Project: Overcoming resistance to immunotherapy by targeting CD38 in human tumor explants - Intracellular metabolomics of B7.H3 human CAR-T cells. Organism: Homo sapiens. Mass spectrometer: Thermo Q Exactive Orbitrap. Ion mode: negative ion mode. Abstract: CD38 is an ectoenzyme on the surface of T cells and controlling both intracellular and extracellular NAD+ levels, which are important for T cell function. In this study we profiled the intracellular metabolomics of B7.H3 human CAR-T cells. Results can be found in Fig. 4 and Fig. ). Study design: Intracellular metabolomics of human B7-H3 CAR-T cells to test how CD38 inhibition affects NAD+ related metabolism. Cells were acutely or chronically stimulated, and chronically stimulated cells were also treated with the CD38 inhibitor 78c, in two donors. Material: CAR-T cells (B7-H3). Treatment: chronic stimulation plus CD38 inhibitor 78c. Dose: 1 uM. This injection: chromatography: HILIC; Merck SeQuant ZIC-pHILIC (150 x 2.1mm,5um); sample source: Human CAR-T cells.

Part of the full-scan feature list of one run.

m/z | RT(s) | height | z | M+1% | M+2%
106.041 | 301 | 1.5e7 | - | - | -
107.036 | 301 | 1.5e7 | - | - | -
132.056 | 301 | 6.1e6 | - | - | -
145.052 | 301 | 5.8e6 | - | - | -
172.958 | 301 | 5.7e6 | - | - | -
121.052 | 301 | 5.6e6 | - | - | -
109.040 | 301 | 5.4e6 | - | - | -
148.051 | 301 | 4.2e6 | - | - | -
163.062 | 301 | 4.2e6 | - | - | -
122.036 | 301 | 3.4e6 | - | - | -
232.924 | 301 | 3.2e6 | - | - | -
131.036 | 301 | 3.1e6 | - | - | -
136.051 | 301 | 2.9e6 | - | - | -
134.036 | 301 | 2.9e6 | - | - | -
133.052 | 301 | 2.9e6 | - | - | -
171.067 | 301 | 2.8e6 | - | - | -
118.041 | 301 | 2.8e6 | - | - | -
175.062 | 301 | 2.4e6 | - | - | -
157.052 | 301 | 2.4e6 | - | - | -
166.054 | 301 | 2.2e6 | 1 | 13 | -
159.067 | 301 | 2.1e6 | - | - | -
120.056 | 301 | 1.9e6 | - | - | -
150.067 | 301 | 1.8e6 | - | - | -
147.067 | 301 | 1.8e6 | - | - | -
130.041 | 301 | 1.7e6 | - | - | -
162.067 | 301 | 1.7e6 | - | - | -
154.947 | 301 | 1.6e6 | - | - | -
189.078 | 301 | 1.6e6 | - | - | -
202.073 | 301 | 1.6e6 | - | - | -
94.980 | 306 | 1.9e7 | - | - | -
91.040 | 315 | 2.8e6 | 1 | 3 | -
413.083 | 316 | 3.6e6 | 1 | 18 | 4
94.980 | 317 | 2.1e7 | - | - | -
146.046 | 317 | 3.9e6 | 1 | 6 | -
229.082 | 317 | 3.2e6 | 1 | 11 | -
200.056 | 317 | 2.7e6 | 1 | 10 | -
110.024 | 317 | 1.6e6 | 1 | 6 | -
107.036 | 318 | 7.3e6 | - | - | -
106.041 | 318 | 6.9e6 | - | - | -
132.056 | 318 | 2.9e6 | - | - | -
145.052 | 318 | 2.5e6 | - | - | -
121.052 | 318 | 2.5e6 | - | - | -
148.051 | 318 | 2.1e6 | - | - | -
122.036 | 318 | 1.9e6 | - | - | -
163.062 | 318 | 1.7e6 | - | - | -
131.036 | 318 | 1.6e6 | - | - | -
259.045 | 321 | 3.4e6 | - | - | -
171.077 | 321 | 3.1e6 | 1 | 9 | -
251.003 | 325 | 3.7e6 | 1 | 4 | 4
302.068 | 325 | 2.2e6 | 1 | 14 | -
147.030 | 326 | 2.2e7 | 1 | 6 | -
303.052 | 326 | 7.4e6 | 1 | 11 | -
302.056 | 326 | 1.7e6 | - | - | -
359.061 | 327 | 3.1e6 | 1 | 17 | 4
137.104 | 330 | 1.5e7 | - | - | -
130.087 | 330 | 1.0e7 | - | - | -
94.980 | 337 | 1.9e7 | - | - | -
94.980 | 347 | 1.5e7 | - | - | -
245.030 | 347 | 3.1e6 | 1 | 10 | 2
305.051 | 348 | 1.2e7 | 1 | 12 | 2
107.036 | 352 | 2.3e6 | - | - | -
137.104 | 359 | 1.1e7 | - | - | -
130.087 | 359 | 6.7e6 | - | - | -
89.024 | 368 | 4.3e6 | - | - | -
145.014 | 372 | 3.7e6 | 1 | 6 | -
89.024 | 373 | 4.5e6 | - | - | -
337.041 | 375 | 2.1e6 | - | - | -
191.019 | 381 | 3.7e6 | - | - | -
154.057 | 381 | 3.2e6 | - | - | -
233.030 | 383 | 1.8e6 | 1 | 10 | -
365.036 | 410 | 5.7e6 | 1 | 14 | -
111.008 | 410 | 3.7e6 | - | - | -
141.017 | 414 | 1.8e6 | - | - | -
111.008 | 418 | 4.2e6 | - | - | -
128.035 | 421 | 4.8e7 | 1 | 5 | 1
171.077 | 421 | 3.8e6 | 1 | 7 | -
173.009 | 422 | 8.1e7 | 1 | 7 | 1
323.061 | 422 | 2.8e6 | 1 | 12 | 4
447.089 | 422 | 1.7e6 | 1 | 24 | 7
147.030 | 423 | 2.3e7 | 1 | 5 | 1
153.067 | 423 | 1.6e7 | 1 | 8 | -
111.008 | 423 | 7.4e6 | 1 | 6 | -
87.008 | 423 | 5.3e6 | 1 | 3 | -
273.072 | 423 | 4.5e6 | 1 | 11 | 3
150.067 | 423 | 4.4e6 | 1 | 9 | -
152.083 | 423 | 3.9e6 | 1 | 8 | -
135.056 | 423 | 3.4e6 | 1 | 9 | -
109.040 | 423 | 2.6e6 | 1 | 8 | -
231.050 | 423 | 2.6e6 | 1 | 10 | -
291.035 | 423 | 2.6e6 | 1 | 10 | -
151.051 | 423 | 2.4e6 | 1 | 9 | -
123.056 | 423 | 2.0e6 | 1 | 7 | -
201.040 | 423 | 1.8e6 | 1 | 10 | -
183.077 | 423 | 1.8e6 | 1 | 9 | -
246.061 | 423 | 1.7e6 | - | - | -
146.046 | 423 | 1.7e6 | - | - | -
165.066 | 424 | 9.5e6 | 1 | 9 | -
101.024 | 424 | 3.2e6 | 1 | 4 | -
119.035 | 424 | 2.6e6 | 1 | 4 | 13
89.024 | 424 | 1.8e6 | - | - | -
172.025 | 425 | 9.4e6 | 1 | 6 | 1
187.024 | 425 | 3.3e6 | 1 | 7 | -
335.061 | 425 | 2.4e6 | 1 | 12 | -
142.014 | 425 | 1.9e6 | - | - | -
124.988 | 425 | 1.8e6 | - | - | -
277.056 | 427 | 2.0e6 | 1 | 10 | -
94.980 | 429 | 1.1e7 | - | - | -
75.009 | 429 | 7.0e6 | 1 | 2 | -
159.010 | 429 | 3.3e6 | - | - | -
200.020 | 430 | 1.8e7 | 1 | 7 | 1
122.085 | 430 | 9.6e6 | - | - | -
116.071 | 430 | 3.5e6 | 1 | 5 | -
175.024 | 430 | 2.4e6 | 1 | 8 | -
189.040 | 430 | 1.7e6 | - | - | -
275.040 | 431 | 3.9e6 | 1 | 10 | -
229.082 | 432 | 5.6e6 | 1 | 9 | -
161.009 | 432 | 2.5e6 | 1 | 5 | -
304.067 | 432 | 1.6e6 | 1 | 13 | -
86.025 | 436 | 3.0e6 | 1 | 3 | -
129.019 | 437 | 9.6e6 | - | - | -
114.056 | 437 | 2.3e6 | - | - | -
233.030 | 438 | 1.3e7 | 1 | 8 | 2
115.003 | 438 | 7.9e6 | 1 | 4 | 1
181.025 | 439 | 8.2e6 | 1 | 7 | -
191.019 | 440 | 1.5e7 | 1 | 6 | 2
129.019 | 440 | 1.1e7 | 1 | 5 | 1
372.970 | 442 | 2.6e6 | 1 | 15 | 6
294.993 | 442 | 2.5e6 | 1 | 5 | 3
166.054 | 442 | 1.8e6 | - | - | -
120.069 | 443 | 6.1e6 | - | - | -
114.056 | 443 | 4.0e6 | 1 | 5 | -
305.051 | 447 | 8.9e6 | 1 | 12 | -
153.067 | 447 | 3.6e6 | 1 | 8 | -
183.077 | 447 | 2.7e6 | 1 | 8 | -
255.062 | 449 | 1.1e7 | 1 | 11 | 2
172.957 | 449 | 2.2e6 | - | - | -
245.077 | 450 | 2.4e6 | 1 | 10 | -
261.061 | 454 | 2.9e7 | 1 | 11 | 2
94.980 | 454 | 2.0e7 | - | - | -
171.029 | 454 | 5.1e6 | 1 | 8 | -
215.019 | 454 | 2.5e6 | 1 | 9 | -
365.035 | 454 | 2.0e6 | 1 | 13 | -
259.045 | 454 | 1.8e6 | - | - | -
180.066 | 455 | 2.7e6 | 1 | 9 | -
190.093 | 458 | 1.2e7 | - | - | -
217.035 | 458 | 2.5e6 | - | - | -
375.073 | 459 | 5.9e6 | 1 | 13 | 2
105.019 | 460 | 1.6e7 | 1 | 3 | 1
219.031 | 460 | 8.5e6 | 1 | 7 | 2
214.035 | 460 | 4.7e6 | 1 | 11 | -
208.993 | 460 | 1.9e6 | - | - | -
286.970 | 460 | 1.9e6 | - | - | -
233.047 | 460 | 1.8e6 | 1 | 8 | -
218.035 | 461 | 1.8e6 | - | - | -
119.035 | 461 | 1.7e6 | - | - | -
233.030 | 469 | 1.9e6 | 1 | 10 | -
187.024 | 472 | 2.4e6 | 1 | 8 | -
469.100 | 473 | 3.2e6 | 1 | 18 | 5
190.035 | 476 | 1.3e7 | - | - | -
130.014 | 476 | 9.9e6 | 1 | 5 | -
272.088 | 478 | 2.4e6 | 1 | 10 | -
127.003 | 482 | 6.1e7 | 1 | 5 | 1
170.993 | 482 | 4.8e7 | 1 | 7 | 1
94.980 | 482 | 2.0e7 | - | - | -
327.046 | 482 | 3.9e6 | 1 | 12 | -
202.035 | 490 | 2.5e6 | - | - | -
344.975 | 491 | 1.8e6 | 1 | 12 | 6
363.037 | 493 | 2.3e6 | 1 | 12 | -
345.026 | 495 | 2.7e6 | 1 | 12 | -
201.051 | 496 | 4.6e6 | 1 | 8 | -
133.014 | 496 | 2.2e6 | - | - | -
335.042 | 500 | 1.2e8 | 1 | 11 | 3
334.046 | 500 | 3.0e7 | - | - | -
291.052 | 500 | 1.9e6 | - | - | -
337.057 | 501 | 4.6e7 | 1 | 11 | 3
336.061 | 501 | 1.1e7 | - | - | -
339.073 | 502 | 7.7e6 | 1 | 12 | -
245.042 | 502 | 3.2e6 | 1 | 10 | -
76.970 | 502 | 1.8e6 | - | - | -
163.024 | 503 | 1.5e8 | 1 | 6 | 1
165.040 | 503 | 1.5e8 | 1 | 6 | 1
103.003 | 503 | 3.6e7 | 1 | 4 | 1
94.980 | 503 | 2.5e7 | - | - | -
349.038 | 503 | 2.7e6 | - | - | -
341.017 | 503 | 2.1e6 | - | - | -
338.076 | 503 | 1.9e6 | - | - | -
135.024 | 503 | 1.8e6 | - | - | -
269.013 | 503 | 1.7e6 | - | - | -
351.054 | 503 | 1.7e6 | 1 | 22 | -
309.063 | 504 | 5.1e7 | 1 | 10 | 2
308.066 | 504 | 1.3e7 | - | - | -
321.043 | 504 | 2.5e6 | - | - | -
75.008 | 504 | 2.2e6 | - | - | -
135.030 | 505 | 3.2e8 | 1 | 0 | 1
307.047 | 505 | 1.5e8 | 1 | 10 | 2
306.051 | 505 | 3.8e7 | - | - | -
329.072 | 505 | 1.8e6 | - | - | -
279.052 | 506 | 1.5e8 | 1 | 9 | 2
278.056 | 506 | 3.9e7 | - | - | -
94.980 | 506 | 2.5e7 | - | - | -
136.033 | 506 | 1.4e7 | 1 | 2 | -
327.056 | 506 | 3.8e6 | 1 | 15 | -
299.061 | 508 | 1.7e6 | - | - | -
239.003 | 509 | 4.3e6 | - | - | -
197.807 | 509 | 2.4e6 | - | - | -
263.057 | 510 | 5.5e6 | 1 | 8 | -
242.066 | 511 | 4.3e6 | 1 | 12 | -
96.969 | 512 | 1.8e7 | - | - | -
202.035 | 512 | 3.0e6 | 1 | 19 | -
185.009 | 512 | 1.6e6 | - | - | -
309.045 | 513 | 6.2e6 | 1 | 13 | -
133.014 | 513 | 2.5e6 | - | - | -
281.050 | 513 | 2.2e6 | - | - | -
146.017 | 515 | 5.4e7 | - | - | -
129.019 | 515 | 6.1e6 | - | - | -
145.007 | 515 | 4.8e6 | - | - | -
351.037 | 515 | 2.4e6 | 1 | 13 | -
289.037 | 515 | 2.1e6 | - | - | -
334.058 | 516 | 4.1e6 | 1 | 13 | 33
266.998 | 516 | 2.7e6 | - | - | -
98.967 | 517 | 9.7e6 | - | - | -
362.053 | 517 | 6.9e6 | 1 | 18 | -
291.035 | 517 | 5.0e6 | 1 | 11 | -
317.031 | 517 | 3.1e6 | - | - | -
361.057 | 517 | 2.2e6 | - | - | -
245.077 | 517 | 2.0e6 | 1 | 14 | -
145.014 | 518 | 1.2e9 | 1 | 6 | 1
180.990 | 518 | 1.5e7 | 1 | 6 | 36
196.985 | 518 | 4.3e6 | 1 | 7 | 41
115.003 | 519 | 3.6e7 | 1 | 5 | 1
214.996 | 519 | 1.7e7 | 1 | 7 | 37
88.004 | 519 | 6.9e6 | - | - | -
337.040 | 519 | 3.2e6 | - | - | -
161.009 | 520 | 1.2e7 | 1 | 7 | -
87.008 | 520 | 8.6e6 | - | - | -
142.998 | 520 | 6.2e6 | 1 | 6 | 23
363.037 | 520 | 6.1e6 | 1 | 11 | -
144.006 | 520 | 5.4e6 | - | - | -
105.019 | 520 | 3.4e6 | - | - | -
222.991 | 520 | 2.5e6 | - | - | -
362.041 | 520 | 1.9e6 | - | - | -
379.032 | 520 | 1.7e6 | - | - | -
345.026 | 520 | 1.6e6 | - | - | -
191.019 | 521 | 3.1e7 | 1 | 7 | 2
88.040 | 521 | 1.1e7 | 1 | 4 | -
390.048 | 521 | 7.8e6 | 1 | 10 | -
99.008 | 521 | 5.4e6 | 1 | 6 | -
391.032 | 521 | 5.3e6 | 1 | 14 | -
71.014 | 521 | 4.8e6 | - | - | -
118.051 | 521 | 3.9e6 | - | - | -
383.046 | 521 | 2.6e6 | 1 | 10 | -
117.019 | 521 | 1.9e6 | - | - | -
189.051 | 521 | 1.7e6 | - | - | -
190.035 | 523 | 1.4e8 | 1 | 7 | 1
160.025 | 523 | 7.9e6 | 1 | 6 | -
219.050 | 523 | 7.6e6 | 1 | 14 | -
294.009 | 523 | 5.1e6 | 1 | 8 | -
92.928 | 523 | 4.1e6 | - | - | -
226.012 | 523 | 2.6e6 | - | - | -
129.019 | 524 | 5.3e7 | 1 | 5 | 1
96.969 | 524 | 3.0e7 | - | - | -
208.934 | 524 | 6.1e6 | - | - | -
85.029 | 524 | 3.1e6 | - | - | -
94.925 | 524 | 3.0e6 | - | - | -
198.954 | 524 | 2.8e6 | - | - | -
210.931 | 524 | 2.5e6 | - | - | -
286.911 | 524 | 1.8e6 | - | - | -
294.993 | 524 | 1.6e6 | - | - | -
199.049 | 524 | 1.6e6 | - | - | -
100.040 | 524 | 1.6e6 | - | - | -
173.009 | 525 | 2.0e7 | 1 | 7 | 2
215.032 | 525 | 2.0e7 | 1 | 7 | 34
88.040 | 525 | 9.1e6 | 1 | 4 | -
134.046 | 525 | 3.7e6 | - | - | -
330.918 | 525 | 2.3e6 | 1 | 22 | 40
379.068 | 525 | 2.1e6 | 1 | 10 | -
285.025 | 525 | 1.9e6 | - | - | -
226.996 | 526 | 1.7e7 | 1 | 8 | 33
174.040 | 526 | 8.0e6 | 1 | 8 | -
323.061 | 526 | 2.3e6 | - | - | -
111.008 | 527 | 1.8e6 | - | - | -
187.024 | 527 | 1.8e6 | - | - | -
160.842 | 528 | 1.9e6 | - | - | -
162.839 | 528 | 1.6e6 | - | - | -
292.072 | 529 | 1.3e7 | 1 | 9 | 32
242.079 | 529 | 1.3e7 | 1 | 8 | 1
217.035 | 529 | 3.4e6 | 1 | 7 | -
197.807 | 529 | 2.7e6 | - | - | -
132.867 | 529 | 2.4e6 | - | - | -
231.050 | 529 | 1.6e6 | 1 | 9 | -
123.061 | 531 | 2.6e6 | - | - | -
231.062 | 532 | 7.5e6 | 1 | 9 | 3
163.073 | 532 | 4.8e6 | - | - | -
195.810 | 532 | 2.0e6 | - | - | -
171.006 | 534 | 2.7e7 | 1 | 3 | -
318.095 | 534 | 1.9e7 | 1 | 10 | 2
256.095 | 534 | 8.5e6 | 1 | 8 | -
197.021 | 534 | 6.4e6 | 1 | 5 | -
226.048 | 534 | 1.7e6 | 1 | 8 | -
337.058 | 535 | 1.1e7 | 1 | 10 | -
365.053 | 535 | 5.8e6 | 1 | 12 | -
309.063 | 535 | 4.8e6 | 1 | 11 | 26
336.062 | 535 | 2.9e6 | - | - | -
422.143 | 538 | 4.1e6 | 1 | 16 | -
130.051 | 538 | 2.2e6 | 1 | 7 | -
165.040 | 539 | 3.7e8 | 1 | 6 | 1
339.074 | 539 | 2.9e8 | 1 | 11 | 3
338.077 | 539 | 7.1e7 | - | - | -
94.980 | 539 | 2.5e7 | - | - | -
129.019 | 539 | 5.3e6 | - | - | -
331.088 | 539 | 3.9e6 | 1 | 15 | 4
76.970 | 539 | 2.0e6 | - | - | -
353.069 | 540 | 4.3e6 | 1 | 11 | -
92.047 | 540 | 1.8e6 | - | - | -
187.022 | 541 | 2.7e6 | 1 | 8 | -
165.047 | 541 | 2.4e6 | - | - | -
94.980 | 542 | 2.6e7 | - | - | -
165.033 | 542 | 1.8e6 | - | - | -
269.013 | 543 | 5.3e6 | - | - | -
353.053 | 543 | 4.0e6 | - | - | -
307.047 | 543 | 2.3e6 | 1 | 8 | -
353.089 | 546 | 2.2e6 | 1 | 17 | -
94.980 | 547 | 2.3e7 | - | - | -
346.991 | 547 | 2.7e6 | 1 | 11 | 7
135.030 | 547 | 1.9e6 | - | - | -
343.041 | 548 | 3.1e6 | 1 | 14 | 5
226.996 | 548 | 1.6e6 | 1 | 7 | 34
235.045 | 548 | 1.6e6 | 1 | 10 | -
346.055 | 553 | 1.8e6 | 1 | 16 | -
101.024 | 556 | 3.4e6 | 1 | 5 | -
119.035 | 556 | 1.9e6 | 1 | 6 | 55
145.061 | 557 | 1.4e7 | 1 | 5 | 1
165.019 | 557 | 2.0e6 | 1 | 9 | -
540.052 | 558 | 2.1e6 | 1 | 20 | 6
662.102 | 559 | 4.2e6 | 1 | 23 | 7
367.051 | 561 | 1.2e7 | 1 | 13 | 3
128.035 | 561 | 1.8e6 | 1 | 7 | -
124.007 | 563 | 6.1e7 | 1 | 2 | 5
271.003 | 563 | 2.4e6 | 1 | 6 | 12
375.037 | 564 | 5.1e6 | 1 | 14 | 5
300.039 | 564 | 3.3e6 | 1 | 8 | 5
339.056 | 564 | 1.6e6 | 1 | 18 | 6
175.024 | 566 | 4.1e8 | 1 | 7 | 1
359.042 | 566 | 3.0e7 | 1 | 13 | 3
115.003 | 566 | 1.1e7 | - | - | -
351.056 | 566 | 1.0e7 | 1 | 16 | 4
317.031 | 566 | 8.0e6 | 1 | 13 | 2
358.046 | 566 | 7.2e6 | - | - | -
174.017 | 566 | 6.9e6 | - | - | -
278.998 | 566 | 3.9e6 | - | - | -
131.046 | 566 | 2.5e6 | - | - | -
316.035 | 566 | 2.4e6 | - | - | -
347.042 | 566 | 1.9e6 | 1 | 13 | -
114.019 | 568 | 3.1e6 | 1 | 7 | -
421.096 | 569 | 5.7e6 | 1 | 14 | 5
418.092 | 569 | 1.9e6 | 1 | 20 | -
362.036 | 571 | 7.3e6 | 1 | 15 | 3
94.980 | 572 | 2.3e7 | - | - | -
186.004 | 572 | 1.6e7 | 1 | 7 | 1
261.072 | 572 | 4.4e6 | 1 | 12 | 2
114.019 | 572 | 4.2e6 | 1 | 5 | -
273.025 | 579 | 5.5e6 | 1 | 10 | -
243.014 | 581 | 1.6e7 | 1 | 10 | 2
309.080 | 581 | 4.3e6 | 1 | 8 | 5
171.030 | 581 | 2.4e6 | 1 | 8 | -
306.076 | 583 | 1.6e7 | 1 | 11 | 4
219.050 | 585 | 1.7e6 | 1 | 9 | -
129.019 | 586 | 6.0e6 | - | - | -
163.024 | 586 | 3.0e6 | - | - | -
94.980 | 587 | 2.4e7 | - | - | -
214.048 | 587 | 1.5e7 | 1 | 6 | -
319.078 | 591 | 1.7e6 | - | - | -
146.046 | 592 | 1.3e8 | 1 | 6 | 1
174.040 | 592 | 2.5e7 | 1 | 6 | 1
128.035 | 592 | 2.1e7 | 1 | 6 | 1
152.059 | 592 | 1.1e7 | - | - | -
102.056 | 592 | 6.4e6 | 1 | 5 | -
182.058 | 592 | 4.4e6 | 1 | 5 | -
168.027 | 592 | 3.5e6 | 1 | 6 | -
315.080 | 592 | 3.3e6 | 1 | 12 | -
244.059 | 592 | 3.0e6 | 1 | 8 | 17
247.045 | 592 | 2.0e6 | - | - | -
145.014 | 593 | 6.3e6 | - | - | -
96.969 | 593 | 3.7e6 | - | - | -
132.030 | 596 | 7.1e6 | - | - | -
160.025 | 596 | 2.8e6 | 1 | 7 | -
94.980 | 598 | 2.2e7 | - | - | -
132.030 | 601 | 2.2e7 | 1 | 4 | -
137.040 | 601 | 1.0e7 | - | - | -
75.009 | 605 | 4.1e6 | 1 | 2 | -
363.033 | 605 | 2.4e6 | 1 | 11 | 5
171.006 | 606 | 2.0e7 | 1 | 3 | -
435.077 | 606 | 6.2e6 | 1 | 19 | 4
426.022 | 606 | 3.7e6 | 1 | 12 | -
337.105 | 608 | 6.8e6 | 1 | 10 | 3
336.109 | 609 | 1.6e6 | - | - | -
277.056 | 610 | 9.0e6 | 1 | 11 | 2
94.980 | 612 | 2.5e7 | - | - | -
164.056 | 615 | 5.7e7 | 1 | 6 | 1
351.102 | 615 | 2.6e6 | 1 | 13 | -
